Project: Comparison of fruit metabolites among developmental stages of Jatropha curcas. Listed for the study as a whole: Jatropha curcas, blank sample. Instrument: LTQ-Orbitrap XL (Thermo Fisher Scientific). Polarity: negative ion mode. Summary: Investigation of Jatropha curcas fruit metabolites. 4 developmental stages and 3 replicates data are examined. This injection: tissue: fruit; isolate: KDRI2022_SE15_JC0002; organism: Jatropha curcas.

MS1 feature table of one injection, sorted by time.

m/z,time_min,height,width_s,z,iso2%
729.207,6.46,2.8e5,12,-,-
729.254,6.46,2.4e5,12,-,-
341.101,6.46,1.6e5,15,-,-
514.177,6.49,1.9e5,20,-,-
565.072,6.49,1.7e5,12,-,-
440.928,6.49,1.4e5,17,-,-
359.083,6.49,1.2e5,8,-,-
903.193,6.52,5.0e5,15,1,59
531.156,6.52,2.3e5,13,1,-
1245.884,6.52,2.3e5,12,-,-
1416.442,6.52,2.2e5,12,-,-
1071.842,6.52,1.8e5,12,-,-
387.102,6.52,1.8e5,18,-,-
899.781,6.52,1.7e5,13,-,-
387.128,6.52,1.5e5,13,-,-
1100.348,6.52,1.2e5,7,-,-
189.040,6.52,1.2e5,10,-,-
1032.333,6.55,6.4e5,18,1,13
313.041,6.55,4.0e5,8,-,-
488.198,6.55,1.8e5,6,-,-
1374.448,6.55,1.8e5,16,1,-
903.767,6.55,1.4e5,18,-,-
443.015,6.55,1.4e5,8,-,-
1115.335,6.55,1.2e5,13,-,-
1271.406,6.55,1.1e5,7,2,-
371.083,6.55,1.1e5,11,-,-
692.223,6.55,1.1e5,22,-,-
701.235,6.57,6.5e5,6,1,-
1275.409,6.57,5.1e5,8,1,20
313.114,6.57,2.3e5,6,-,-
896.739,6.57,2.0e5,8,2,-
1067.797,6.57,1.9e5,8,2,-
781.187,6.57,1.8e5,8,-,-
327.093,6.57,1.8e5,9,-,-
1238.855,6.57,1.5e5,6,2,-
655.230,6.57,1.4e5,6,-,-
725.681,6.57,1.4e5,8,-,-
1409.914,6.57,1.2e5,6,-,-
383.083,6.60,5.4e5,8,-,-
1217.404,6.60,3.9e5,8,1,16
403.109,6.60,3.4e5,11,-,-
459.135,6.60,1.9e5,10,-,-
545.219,6.60,1.8e5,6,-,-
341.073,6.60,1.7e5,6,-,-
1110.253,6.60,1.7e5,6,-,-
533.201,6.60,9.9e4,9,-,-
768.138,6.62,9.6e5,10,1,7
412.146,6.62,5.0e5,9,1,-
847.292,6.62,3.6e5,7,1,-
783.240,6.62,3.6e5,7,1,-
225.058,6.62,2.6e5,17,-,-
905.298,6.62,1.6e5,6,-,-
518.118,6.62,1.6e5,9,-,-
395.167,6.62,1.5e5,6,-,-
1095.346,6.62,1.4e5,7,1,-
740.142,6.62,1.3e5,6,-,-
1037.340,6.65,7.4e5,9,1,16
763.190,6.65,4.7e5,12,1,-
191.061,6.65,3.9e5,15,-,-
191.044,6.65,1.6e5,12,-,-
1105.307,6.65,1.5e5,9,1,-
1379.455,6.65,1.5e5,6,-,-
431.140,6.65,1.4e5,10,-,-
191.036,6.65,1.3e5,9,-,-
191.040,6.65,1.2e5,10,-,-
368.066,6.65,9.7e4,7,-,-
191.059,6.67,8.9e5,17,1,-
237.061,6.67,8.1e5,15,1,-
289.023,6.67,4.0e5,15,-,-
867.228,6.67,3.6e5,9,1,-
191.063,6.67,3.5e5,10,-,-
191.047,6.67,2.8e5,10,-,-
191.065,6.67,2.5e5,12,-,-
191.048,6.67,2.5e5,10,-,-
384.131,6.67,1.9e5,10,1,-
191.045,6.67,1.8e5,10,-,-
127.040,6.67,1.7e5,7,-,-
191.068,6.67,1.4e5,9,-,-
227.033,6.67,1.3e5,23,-,-
366.104,6.67,1.3e5,13,-,-
191.043,6.67,1.2e5,12,-,-
191.038,6.67,1.1e5,10,-,-
1199.393,6.67,9.8e4,6,-,-
289.033,6.70,9.7e5,13,-,-
525.112,6.70,5.4e5,7,1,-
297.083,6.70,4.5e5,10,1,-
191.067,6.70,2.2e5,10,-,-
481.096,6.70,2.2e5,12,-,-
236.077,6.70,1.9e5,10,-,-
1021.382,6.70,1.7e5,18,1,-
777.277,6.70,1.7e5,9,-,-
369.104,6.70,1.6e5,13,-,-
428.140,6.70,1.2e5,13,-,-
618.085,6.70,1.2e5,15,-,-
717.175,6.70,1.2e5,6,-,-
578.194,6.70,1.2e5,9,-,-
445.156,6.70,1.1e5,15,-,-
191.050,6.72,2.9e5,17,-,-
1012.334,6.72,2.6e5,7,1,-
383.141,6.72,1.7e5,12,1,-
805.451,6.72,1.3e5,12,1,-
174.041,6.72,1.3e5,15,-,-
405.101,6.72,1.2e5,10,-,-
493.177,6.72,1.1e5,7,-,-
336.093,6.75,3.9e5,8,1,-
191.062,6.75,2.9e5,15,-,-
112.988,6.75,2.5e5,7,-,-
832.271,6.75,2.2e5,8,-,-
409.075,6.75,2.0e5,8,-,-
900.237,6.75,1.3e5,6,1,-
191.070,6.75,1.2e5,12,-,-
642.224,6.75,1.2e5,9,-,-
316.104,6.77,5.7e5,8,-,-
508.166,6.77,5.7e5,8,1,-
105.019,6.77,4.2e5,15,-,-
807.266,6.77,3.4e5,6,1,-
658.219,6.77,2.8e5,6,-,-
558.122,6.77,2.7e5,8,-,-
426.071,6.77,1.3e5,6,-,-
576.124,6.77,1.1e5,11,-,-
395.082,6.80,3.9e5,14,1,-
552.156,6.80,3.5e5,8,-,-
411.025,6.80,3.4e5,22,1,64
179.059,6.80,2.1e5,15,-,-
179.053,6.80,1.8e5,6,-,-
418.099,6.80,1.7e5,6,-,-
568.151,6.80,1.5e5,11,-,-
465.151,6.80,1.4e5,6,-,-
677.213,6.80,1.4e5,8,-,-
563.068,6.80,1.2e5,9,-,-
234.008,6.80,1.2e5,8,-,-
225.054,6.80,1.1e5,58,-,-
403.109,6.82,8.7e5,16,1,-
540.165,6.82,6.6e5,11,1,-
589.161,6.82,4.7e5,10,1,-
261.072,6.82,4.4e5,8,-,-
1075.319,6.82,3.9e5,8,1,-
397.098,6.82,3.8e5,14,-,-
879.114,6.82,3.5e5,6,1,-
226.035,6.82,3.2e5,8,-,-
394.135,6.82,2.7e5,8,-,-
329.072,6.82,2.6e5,11,-,-
860.267,6.82,2.1e5,8,1,-
761.282,6.82,2.1e5,8,1,-
1084.183,6.82,2.0e5,11,1,-
524.161,6.82,1.8e5,6,-,-
406.099,6.82,1.7e5,8,-,-
360.093,6.82,1.6e5,8,-,-
485.150,6.82,1.5e5,10,-,-
577.161,6.82,1.2e5,14,-,-
362.109,6.82,1.2e5,8,-,-
310.056,6.82,1.1e5,8,-,-
138.056,6.82,1.0e5,8,-,-
341.108,6.85,8.7e5,16,-,-
675.162,6.85,3.6e5,16,1,-
427.072,6.85,3.3e5,12,-,-
202.072,6.85,3.2e5,10,-,-
615.225,6.85,2.3e5,7,-,-
620.019,6.85,2.0e5,7,-,-
275.017,6.85,1.7e5,11,-,-
426.125,6.85,1.7e5,7,-,-
321.013,6.85,1.5e5,12,-,-
1065.334,6.85,1.3e5,6,-,-
440.928,6.85,1.2e5,16,-,-
561.078,6.85,1.1e5,12,-,-
443.014,6.88,9.6e5,12,1,57
111.009,6.88,7.6e5,21,-,-
185.009,6.88,2.5e5,16,-,-
275.088,6.88,2.5e5,7,-,-
377.085,6.88,1.8e5,15,-,-
875.325,6.88,1.6e5,15,1,-
659.394,6.88,1.4e5,17,-,-
578.139,6.88,1.2e5,8,-,-
347.193,6.91,9.6e5,5,-,-
515.208,6.91,8.8e5,7,1,-
259.022,6.91,8.5e5,12,1,35
522.202,6.91,4.5e5,8,1,-
482.101,6.91,2.6e5,7,-,-
471.135,6.91,2.5e5,15,1,-
310.140,6.91,2.5e5,8,-,-
395.059,6.91,1.7e5,8,-,-
271.070,6.91,1.6e5,7,-,-
377.120,6.91,1.5e5,7,-,-
401.022,6.91,1.4e5,13,-,-
219.099,6.91,1.3e5,8,-,-
427.001,6.91,1.2e5,12,-,-
304.115,6.91,1.2e5,5,-,-
413.093,6.91,1.0e5,15,-,-
551.182,6.93,4.7e5,8,1,-
383.166,6.93,3.6e5,7,-,-
528.165,6.93,3.0e5,15,1,-
485.198,6.93,2.8e5,8,1,-
399.025,6.93,2.6e5,15,-,-
263.088,6.93,2.5e5,8,-,-
299.062,6.93,2.5e5,7,-,-
393.062,6.93,2.4e5,7,-,-
394.107,6.93,2.3e5,15,-,-
147.030,6.93,1.9e5,17,-,-
697.211,6.93,1.8e5,15,1,-
425.004,6.93,1.8e5,12,-,-
677.262,6.93,1.3e5,7,-,-
442.016,6.93,1.2e5,12,-,-
568.071,6.93,1.2e5,15,-,-
347.109,6.93,1.2e5,10,-,-
207.014,6.93,1.2e5,12,-,-
251.077,6.93,1.1e5,10,-,-
203.020,6.93,9.7e4,18,-,-
389.129,6.96,7.5e5,8,1,-
145.014,6.96,4.8e5,20,-,-
353.108,6.96,2.7e5,13,-,-
207.060,6.96,2.6e5,17,-,-
215.033,6.96,2.3e5,15,-,-
419.103,6.96,2.0e5,7,-,-
225.057,6.96,1.5e5,13,-,-
1178.428,6.96,1.3e5,18,-,-
283.067,6.96,1.2e5,12,-,-
347.075,6.96,1.1e5,10,-,-
438.931,6.96,1.1e5,16,-,-
329.109,6.99,9.6e5,7,-,-
521.171,6.99,9.4e5,8,1,-
357.103,6.99,8.1e5,10,1,-
220.046,6.99,7.1e5,8,-,-
103.004,6.99,6.3e5,12,-,-
1031.292,6.99,4.3e5,7,1,-
299.098,6.99,3.5e5,7,-,-
503.161,6.99,3.2e5,33,1,-
327.057,6.99,2.8e5,8,-,-
185.020,6.99,2.0e5,8,-,-
239.040,6.99,1.5e5,7,-,-
202.036,6.99,1.5e5,10,-,-
277.033,6.99,1.3e5,7,-,-
913.266,6.99,1.2e5,12,1,-
342.112,6.99,1.2e5,15,-,-
276.072,6.99,1.1e5,7,-,-
368.083,7.02,9.7e5,7,1,-
226.996,7.02,9.6e5,7,-,-
491.161,7.02,9.0e5,8,1,-
221.030,7.02,9.0e5,8,-,-
112.988,7.02,8.9e5,18,-,-
412.985,7.02,6.9e5,8,-,-
324.093,7.02,5.0e5,8,-,-
163.025,7.02,4.5e5,12,-,-
295.030,7.02,4.2e5,7,-,-
288.987,7.02,4.2e5,8,-,-
389.093,7.02,3.7e5,7,-,-
395.046,7.02,3.7e5,8,-,-
228.993,7.02,3.2e5,7,-,-
461.150,7.02,3.1e5,8,1,-
359.083,7.02,3.0e5,5,-,-
412.073,7.02,2.7e5,7,-,-
683.224,7.02,2.5e5,7,-,-
336.093,7.02,2.5e5,7,-,-
181.072,7.02,2.4e5,8,-,-
288.996,7.02,2.3e5,7,-,-
545.135,7.02,1.9e5,10,-,-
294.083,7.02,1.8e5,7,-,-
186.052,7.02,1.5e5,7,-,-
660.207,7.02,1.4e5,10,-,-
493.139,7.02,1.3e5,7,-,-
350.073,7.02,1.2e5,7,-,-
781.224,7.02,1.1e5,26,-,-
377.047,7.02,1.0e5,7,-,-
485.114,7.02,9.6e4,7,-,-
177.040,7.05,9.4e5,10,-,-
323.028,7.05,7.3e5,7,-,-
354.067,7.05,7.0e5,7,-,-
549.166,7.05,6.6e5,8,1,-
347.025,7.05,6.1e5,5,-,-
603.177,7.05,5.2e5,7,-,-
289.067,7.05,4.6e5,10,-,-
142.999,7.05,4.5e5,8,-,-
653.213,7.05,2.5e5,10,-,-
725.104,7.05,2.1e5,5,-,-
558.139,7.05,1.8e5,7,-,-
503.124,7.05,1.5e5,5,-,-
533.135,7.05,1.4e5,8,-,-
355.051,7.05,1.3e5,10,-,-
515.124,7.05,1.3e5,15,-,-
618.048,7.05,1.2e5,7,-,-
533.077,7.05,1.2e5,7,-,-
852.270,7.05,1.2e5,8,-,-
965.260,7.07,6.3e5,8,1,-
723.218,7.07,5.2e5,7,-,-
193.071,7.07,4.0e5,7,-,-
835.198,7.07,3.2e5,7,-,-
385.098,7.07,3.1e5,8,-,-
721.203,7.07,3.0e5,8,1,-
190.035,7.07,2.8e5,7,-,-
343.051,7.07,2.7e5,7,-,-
665.177,7.07,2.3e5,5,-,-
369.067,7.07,1.9e5,5,-,-
855.261,7.07,1.1e5,10,-,-
607.171,7.10,6.7e5,8,-,-
445.119,7.10,6.5e5,8,-,-
459.134,7.10,5.3e5,7,1,-
799.234,7.10,4.9e5,7,1,-
579.177,7.10,4.5e5,12,-,-
857.240,7.10,4.5e5,7,1,-
854.127,7.10,3.0e5,7,-,-
471.098,7.10,2.7e5,5,-,-
695.187,7.10,2.0e5,7,-,-
841.245,7.10,1.9e5,5,-,-
855.224,7.10,1.8e5,7,-,-
457.119,7.10,1.7e5,7,-,-
737.198,7.10,1.6e5,5,-,-
797.220,7.10,1.5e5,5,-,-
500.161,7.10,1.4e5,5,-,-
187.036,7.10,1.3e5,7,-,-
431.140,7.10,1.2e5,15,-,-
1045.308,7.10,1.0e5,5,-,-
796.122,7.13,9.0e5,7,-,-
469.119,7.13,5.0e5,7,-,-
133.018,7.13,4.3e5,7,-,-
765.229,7.13,3.8e5,11,1,-
133.019,7.13,3.0e5,17,-,-
154.998,7.13,2.3e5,25,-,-
653.032,7.13,2.0e5,6,-,-
480.076,7.13,2.0e5,8,-,-
275.021,7.13,2.0e5,17,-,-
133.006,7.13,1.6e5,18,-,-
353.072,7.13,1.5e5,8,-,-
232.046,7.13,1.5e5,7,-,-
370.098,7.13,1.5e5,10,-,-
899.249,7.13,1.2e5,10,-,-
133.024,7.13,1.1e5,15,-,-
133.028,7.13,1.0e5,8,-,-
155.010,7.16,3.4e5,6,-,-
313.077,7.16,3.3e5,56,1,-
133.020,7.16,1.8e5,18,-,-
961.287,7.16,1.7e5,13,1,-
1223.293,7.16,1.4e5,6,1,-
133.025,7.16,1.3e5,6,-,-
133.023,7.16,9.9e4,18,-,-
133.005,7.18,1.0e5,15,-,-
649.099,7.21,2.0e5,12,1,-
133.022,7.21,1.3e5,20,-,-
319.947,7.21,1.3e5,10,-,-
709.109,7.21,1.0e5,10,-,-
964.343,7.27,2.8e5,56,-,-
230.991,7.27,2.8e5,32,-,-
230.981,7.27,2.6e5,56,-,-
522.127,7.27,1.7e5,15,1,-
225.057,7.27,1.5e5,17,-,-
306.989,7.27,1.4e5,51,-,-
464.140,7.27,1.1e5,13,-,-
476.968,7.29,1.9e5,48,-,-
370.135,7.29,1.4e5,19,-,-
133.017,7.32,5.8e5,22,-,-
747.409,7.32,5.1e5,54,1,9
423.025,7.35,1.2e5,49,-,-
322.077,7.35,1.2e5,15,-,-
246.967,7.35,1.1e5,43,-,-
305.994,7.38,1.6e5,51,-,-
188.056,7.41,2.3e5,15,-,-
239.077,7.41,1.9e5,49,-,-
268.937,7.41,1.3e5,32,-,-
325.077,7.43,2.7e5,40,-,-
316.991,7.43,1.8e5,15,-,-
465.087,7.43,1.6e5,61,-,-
335.004,7.43,1.1e5,20,-,-
337.040,7.46,1.3e5,15,-,-
158.046,7.46,9.8e4,19,-,-
160.956,7.49,7.9e5,44,-,-
540.128,7.49,1.2e5,22,1,-
208.054,7.52,1.8e5,43,-,-
395.110,7.52,9.6e4,21,-,-
269.051,7.55,1.9e5,31,-,-
260.965,7.58,2.1e5,32,-,-
482.122,7.61,1.2e5,51,-,-
963.340,7.72,7.3e5,56,-,-
290.993,7.75,2.3e5,49,-,-
133.012,7.78,4.9e5,10,-,-
289.017,7.78,3.9e5,53,-,-
225.057,7.78,2.6e5,21,-,-
225.065,7.78,2.1e5,33,-,-
454.975,7.83,1.2e5,48,-,-
439.003,7.86,1.2e5,31,-,-
455.103,7.86,9.9e4,19,-,-
225.058,7.89,2.0e5,9,-,-
337.040,8.06,2.2e5,28,-,-
225.057,8.06,1.5e5,21,-,-
374.996,8.06,1.4e5,26,-,-
520.078,8.06,1.1e5,21,-,-
216.975,8.06,1.1e5,50,-,-
113.024,8.18,4.6e5,54,-,-
1180.433,8.18,1.0e5,61,-,-
643.171,8.21,1.4e5,40,-,-
723.218,8.21,1.4e5,18,-,-
962.496,8.21,1.3e5,49,-,-
1033.344,8.27,9.9e4,34,-,-
432.062,8.27,9.8e4,34,-,-
353.108,8.30,2.7e5,32,1,-
174.049,8.30,1.0e5,32,-,-
264.967,8.33,9.4e5,39,-,-
528.164,8.33,7.2e5,41,-,-
266.964,8.33,5.7e5,39,1,21
399.024,8.33,4.6e5,41,-,-
570.067,8.33,4.6e5,46,1,-
440.927,8.33,4.4e5,44,-,-
215.032,8.33,4.1e5,35,-,-
